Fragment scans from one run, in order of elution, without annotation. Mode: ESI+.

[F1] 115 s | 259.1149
259.116 | 100; 129.101 | 44; 84.079 | 14; 130.084 | 12; 86.097 | 12; 170.057 | 10; 115.083 | 9; 188.109 | 7; 169.072 | 7; 147.120 | 6; 118.063 | 6; 130.051 | 6; 142.071 | 6; 175.116 | 6.

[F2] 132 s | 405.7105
136.062 | 100; 244.128 | 14; 129.101 | 12; 213.015 | 8; 119.047 | 7; 147.043 | 6; 181.097 | 6; 404.133 | 6; 137.063 | 5; 98.983 | 5; 120.080 | 5; 86.095 | 5; 84.080 | 5; 147.076 | 4.

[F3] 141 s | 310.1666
244.165 | 100; 104.052 | 70; 84.080 | 23; 120.079 | 19; 147.113 | 14; 129.100 | 13; 245.127 | 12; 245.166 | 12; 217.134 | 12; 130.086 | 10; 226.153 | 8; 286.165 | 5; 106.046 | 5; 86.095 | 4.

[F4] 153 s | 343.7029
229.155 | 100; 142.097 | 39; 214.130 | 30; 169.109 | 17; 156.094 | 16; 186.135 | 15; 112.086 | 14; 230.158 | 11; 311.183 | 11; 120.080 | 10; 127.086 | 10; 197.104 | 9; 157.107 | 7; 155.080 | 6.

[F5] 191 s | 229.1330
229.136 | 100; 214.110 | 89; 132.098 | 59; 184.136 | 34; 85.064 | 27; 181.105 | 23; 86.099 | 22; 185.104 | 17; 121.102 | 16; 123.055 | 14; 133.107 | 14; 199.098 | 14; 213.108 | 14; 174.968 | 14.

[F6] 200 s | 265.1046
265.107 | 100; 223.069 | 15; 143.094 | 13; 263.167 | 13; 123.088 | 12; 232.089 | 10; 191.065 | 9; 79.051 | 9; 201.078 | 9; 107.080 | 8; 178.071 | 8; 241.081 | 8; 131.070 | 7; 231.064 | 7.

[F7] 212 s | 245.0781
245.078 | 100; 121.029 | 5; 120.079 | 5; 226.103 | 5; 189.138 | 4; 114.064 | 4; 204.087 | 4; 86.097 | 4; 224.047 | 4; 123.121 | 4; 165.092 | 4; 198.138 | 4; 213.101 | 4; 199.103 | 3.

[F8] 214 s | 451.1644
414.300 | 100; 451.165 | 65; 395.100 | 37; 415.303 | 27; 387.192 | 27; 433.156 | 20; 331.132 | 20; 175.017 | 20; 377.093 | 13; 339.269 | 11; 393.090 | 7; 448.301 | 7; 117.010 | 6; 388.196 | 6.

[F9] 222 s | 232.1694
232.171 | 100; 119.083 | 31; 98.060 | 12; 126.091 | 11; 188.107 | 8; 149.132 | 8; 147.102 | 6; 188.085 | 6; 199.084 | 6; 117.073 | 6; 183.031 | 6; 84.042 | 5; 170.091 | 5; 192.999 | 5.

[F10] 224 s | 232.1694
232.172 | 100; 119.085 | 30; 126.093 | 24; 79.052 | 11; 169.155 | 9; 147.120 | 7; 98.061 | 7; 131.012 | 7; 199.091 | 7; 117.067 | 6; 171.985 | 6; 163.097 | 6; 215.110 | 6; 188.067 | 5.

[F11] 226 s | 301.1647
113.060 | 100; 84.082 | 11; 114.061 | 11; 95.087 | 6; 129.102 | 6; 187.063 | 5; 136.985 | 5; 81.070 | 5; 258.119 | 4; 286.193 | 4; 171.081 | 4; 261.116 | 4; 278.025 | 4; 197.075 | 4.

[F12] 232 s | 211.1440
211.146 | 100; 86.092 | 20; 183.141 | 13; 114.091 | 12; 187.091 | 11; 131.928 | 11; 151.106 | 11; 183.173 | 11; 152.981 | 9; 166.143 | 9; 99.069 | 9; 105.066 | 9; 85.028 | 8; 147.090 | 8.

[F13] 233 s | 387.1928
331.131 | 100; 387.193 | 35; 175.015 | 31; 332.135 | 17; 231.077 | 11; 275.068 | 6; 373.275 | 5; 83.049 | 3; 333.132 | 2.

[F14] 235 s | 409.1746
409.172 | 100; 249.150 | 18; 155.070 | 15; 225.101 | 13; 83.087 | 12; 109.026 | 11; 280.048 | 11; 322.175 | 11; 129.101 | 10; 376.208 | 10; 218.104 | 9; 324.987 | 9; 174.052 | 8; 362.133 | 8.

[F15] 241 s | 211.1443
211.141 | 100; 138.127 | 27; 98.059 | 22; 86.094 | 18; 205.115 | 16; 87.099 | 9; 84.959 | 9; 132.963 | 8; 153.068 | 8; 184.977 | 8; 170.959 | 7; 155.080 | 7; 83.050 | 6.

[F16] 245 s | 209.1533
209.155 | 100; 179.105 | 8; 86.095 | 7; 84.959 | 7; 154.070 | 7; 194.126 | 6; 164.054 | 5; 158.059 | 5; 120.079 | 5; 189.101 | 5; 125.068 | 4; 183.151 | 4; 114.093 | 4; 153.086 | 4.

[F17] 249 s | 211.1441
211.147 | 100; 195.090 | 12; 149.939 | 11; 86.104 | 9; 138.105 | 9; 149.041 | 9; 168.137 | 9; 183.146 | 9; 154.075 | 8; 195.057 | 8; 87.942 | 7; 138.129 | 6; 133.927 | 5; 194.122 | 5.

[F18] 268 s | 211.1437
211.141 | 100; 86.096 | 17; 183.154 | 15; 166.117 | 9; 114.095 | 8; 115.960 | 8; 98.064 | 8; 154.068 | 7; 98.973 | 6; 111.090 | 6; 173.997 | 6; 140.059 | 5; 167.149 | 5; 194.097 | 5.

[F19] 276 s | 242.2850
242.286 | 100; 154.073 | 8; 142.019 | 6; 120.080 | 6; 83.085 | 6; 225.122 | 4.

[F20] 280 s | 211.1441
211.145 | 100; 138.138 | 13; 166.121 | 11; 152.946 | 9; 182.997 | 9; 156.157 | 8; 123.113 | 8; 139.132 | 7; 98.057 | 6.

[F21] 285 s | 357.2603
357.261 | 100; 99.988 | 11; 194.084 | 10; 336.135 | 10; 301.089 | 9; 301.127 | 9; 81.074 | 8; 279.922 | 8; 284.038 | 8; 98.104 | 7; 217.195 | 7; 247.069 | 7; 77.002 | 7; 238.997 | 7.

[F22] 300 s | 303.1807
303.184 | 100; 137.007 | 28; 221.102 | 22; 121.013 | 17; 219.093 | 17; 250.829 | 16; 281.148 | 14; 269.059 | 14; 203.090 | 13; 237.100 | 12; 277.097 | 12; 122.004 | 10; 173.025 | 10; 188.984 | 10.

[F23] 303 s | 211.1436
211.146 | 100; 154.078 | 15; 183.147 | 13; 89.946 | 11; 84.958 | 10; 86.091 | 9; 102.949 | 9; 99.060 | 8.

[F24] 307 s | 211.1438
211.141 | 100; 131.053 | 11; 99.065 | 9; 120.048 | 9; 98.061 | 8; 127.086 | 7; 169.997 | 7; 122.082 | 7; 153.063 | 6.

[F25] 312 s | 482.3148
283.263 | 100; 482.316 | 43; 284.267 | 15; 402.359 | 8; 244.083 | 4; 284.298 | 3; 164.130 | 2; 285.264 | 2.

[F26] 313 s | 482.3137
283.261 | 100; 482.314 | 75; 284.268 | 12; 402.358 | 7; 125.000 | 6; 104.105 | 5; 285.268 | 5; 443.755 | 4; 132.004 | 3; 244.079 | 3; 98.100 | 3; 139.009 | 3; 171.914 | 3; 227.205 | 3.

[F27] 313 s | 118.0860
118.084 | 100; 96.996 | 9.

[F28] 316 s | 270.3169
270.317 | 100; 197.066 | 12; 228.240 | 10; 213.161 | 8; 85.100 | 8; 214.140 | 8; 98.975 | 7; 184.076 | 6; 131.056 | 6; 157.053 | 6; 250.977 | 6.

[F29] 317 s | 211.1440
211.146 | 100; 85.061 | 14; 203.040 | 11; 155.158 | 9; 98.061 | 9; 196.080 | 8; 170.082 | 8; 183.151 | 8; 138.126 | 7; 171.081 | 7.

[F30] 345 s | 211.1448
211.146 | 100; 86.099 | 12; 99.986 | 11; 128.002 | 9; 138.127 | 9; 137.105 | 8; 153.060 | 8; 155.933 | 8; 183.115 | 8; 98.060 | 7; 115.962 | 7.

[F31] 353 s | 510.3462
311.295 | 100; 510.347 | 48; 312.298 | 32; 430.381 | 5; 244.086 | 4; 164.129 | 4; 313.309 | 2.

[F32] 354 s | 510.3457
311.295 | 100; 510.346 | 50; 312.298 | 25; 430.386 | 8; 244.083 | 6; 431.389 | 4.

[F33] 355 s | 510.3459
311.296 | 100; 510.343 | 48; 312.297 | 19; 244.090 | 9; 430.388 | 8; 164.132 | 6; 85.101 | 4; 431.392 | 4; 313.296 | 4; 311.337 | 3; 229.110 | 2; 311.222 | 2; 395.482 | 2; 217.924 | 2.

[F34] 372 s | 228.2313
228.234 | 100; 86.095 | 18; 204.125 | 15; 149.009 | 14; 95.083 | 12; 181.090 | 11; 209.088 | 9; 210.207 | 9; 100.120 | 7; 182.156 | 6.

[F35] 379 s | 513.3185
341.305 | 100; 342.312 | 22; 155.008 | 17; 173.027 | 9; 85.101 | 8; 95.093 | 7; 343.315 | 6; 247.070 | 5; 452.000 | 5; 368.147 | 5; 492.197 | 4; 239.066 | 4; 482.155 | 4; 154.983 | 4.

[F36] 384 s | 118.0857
118.084 | 100; 90.003 | 13; 96.994 | 10.

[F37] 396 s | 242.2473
242.249 | 100; 209.056 | 9; 120.077 | 8; 230.874 | 8; 84.084 | 7; 111.982 | 7; 172.093 | 7; 160.880 | 7; 225.246 | 7; 158.979 | 6; 225.162 | 5; 238.935 | 5; 95.083 | 4; 114.952 | 4.

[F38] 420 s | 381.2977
381.302 | 100; 109.100 | 37; 133.103 | 13; 127.114 | 12; 335.164 | 9; 363.157 | 9; 84.959 | 8; 228.266 | 8; 378.093 | 8; 287.131 | 8; 379.217 | 7; 139.044 | 6.

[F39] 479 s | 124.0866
124.087 | 100; 123.092 | 30.

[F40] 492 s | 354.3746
354.375 | 100; 85.101 | 10; 194.188 | 9; 284.292 | 9; 81.067 | 6; 102.093 | 6; 318.244 | 6; 80.024 | 5; 159.103 | 5; 228.236 | 5; 260.181 | 5; 152.143 | 4; 352.219 | 4.

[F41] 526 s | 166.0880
120.080 | 100; 124.086 | 21; 125.084 | 10; 103.052 | 10; 121.079 | 10; 83.057 | 8; 85.940 | 7; 148.085 | 7; 84.053 | 7; 149.063 | 6; 126.100 | 5; 136.964 | 5; 149.080 | 5; 106.065 | 4.

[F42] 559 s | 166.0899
120.080 | 100; 124.086 | 56; 83.059 | 25; 148.084 | 20; 107.055 | 12; 137.087 | 10; 131.051 | 9; 108.050 | 8; 121.087 | 8; 122.089 | 7; 123.108 | 7; 147.092 | 7; 124.057 | 6; 132.065 | 6.

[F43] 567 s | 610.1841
355.069 | 100; 356.072 | 23; 239.097 | 22; 281.051 | 21; 285.006 | 21; 299.060 | 21; 415.038 | 19; 267.001 | 17; 357.072 | 17; 149.044 | 15; 371.104 | 15; 221.087 | 15; 240.094 | 13; 268.002 | 13.

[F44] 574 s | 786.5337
124.087 | 100; 663.451 | 25; 125.082 | 22; 123.091 | 16; 495.261 | 13; 664.457 | 11; 439.204 | 8; 327.076 | 6; 607.383 | 5; 608.397 | 4; 496.269 | 4; 383.143 | 3; 251.044 | 3; 122.096 | 3.

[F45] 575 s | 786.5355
124.086 | 100; 125.082 | 39; 663.454 | 24; 495.267 | 20; 123.090 | 12; 439.196 | 11; 607.388 | 10; 664.454 | 8; 327.078 | 8; 383.141 | 6; 496.272 | 6; 552.332 | 5; 551.324 | 4; 251.046 | 3.

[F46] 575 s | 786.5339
124.087 | 100; 125.083 | 37; 663.449 | 24; 495.267 | 22; 123.092 | 13; 439.204 | 13; 664.447 | 12; 327.076 | 11; 122.095 | 8; 608.395 | 7; 496.276 | 6; 126.067 | 5; 607.398 | 5; 440.203 | 4.

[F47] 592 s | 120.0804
120.080 | 100; 103.056 | 11.

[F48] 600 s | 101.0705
101.070 | 100; 84.046 | 10.

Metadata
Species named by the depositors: Homo sapiens
MS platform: maXis
Preparation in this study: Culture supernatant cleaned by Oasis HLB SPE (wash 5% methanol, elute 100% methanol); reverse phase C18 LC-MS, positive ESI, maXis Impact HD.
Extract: SPE, 100% methanol elution
Medium: reinforced clostridial medium
Setting: aerobic
Material: culture supernatant
Method: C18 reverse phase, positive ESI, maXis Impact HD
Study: HMP cultures full set
Tags: bacteria, cultures, gut
Accession: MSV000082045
